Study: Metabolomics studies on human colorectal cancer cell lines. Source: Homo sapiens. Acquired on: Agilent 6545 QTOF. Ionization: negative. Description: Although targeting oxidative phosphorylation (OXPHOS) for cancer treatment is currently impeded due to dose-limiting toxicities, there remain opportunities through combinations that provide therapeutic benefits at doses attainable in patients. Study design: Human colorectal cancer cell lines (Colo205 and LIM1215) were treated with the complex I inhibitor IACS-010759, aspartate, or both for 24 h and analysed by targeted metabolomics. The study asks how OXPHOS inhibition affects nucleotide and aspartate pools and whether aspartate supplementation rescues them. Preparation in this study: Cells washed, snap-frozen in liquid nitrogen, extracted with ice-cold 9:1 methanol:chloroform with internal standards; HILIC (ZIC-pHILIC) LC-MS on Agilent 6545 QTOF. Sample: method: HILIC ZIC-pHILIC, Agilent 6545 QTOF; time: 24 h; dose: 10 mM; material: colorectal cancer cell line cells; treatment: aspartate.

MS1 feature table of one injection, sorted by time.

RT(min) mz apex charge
18.47 549.950 5.2e3 -
18.48 292.911 3.2e3 -
18.50 134.047 6.0e3 -
18.50 134.062 3.2e3 -
18.50 281.003 2.3e3 -
18.55 560.899 3.6e3 -
18.55 440.884 2.3e3 -
18.57 78.959 5.6e3 -
18.57 333.058 4.3e3 -
18.58 435.083 2.5e3 -
18.60 197.975 2.2e3 -
18.62 231.004 2.8e3 -
18.63 333.080 2.3e3 -
18.66 236.988 3.6e3 -
18.69 87.009 2.9e3 -
18.69 259.920 2.0e3 -
18.71 72.994 2.8e3 -
18.72 154.995 4.1e3 -
18.72 155.012 2.4e3 -
18.72 90.024 2.3e3 -
18.73 163.024 3.4e3 -
18.73 1054.012 2.6e3 -
18.75 116.020 2.9e3 -
18.76 440.886 2.0e3 -
18.78 350.869 2.5e3 -
18.78 506.835 2.4e3 -
18.79 135.019 6.2e3 -
18.79 302.927 2.3e3 -
18.80 257.924 2.4e3 -
18.81 258.940 4.2e3 -
18.81 394.997 2.7e3 -
18.83 506.830 2.4e3 -
18.84 188.980 2.3e3 -
18.84 220.936 2.0e3 -
18.85 402.993 3.0e3 -
18.85 241.011 2.4e3 -
18.87 565.046 9.5e3 -
18.88 380.978 2.4e3 -
18.88 281.003 2.2e3 -
18.89 609.009 2.1e3 -
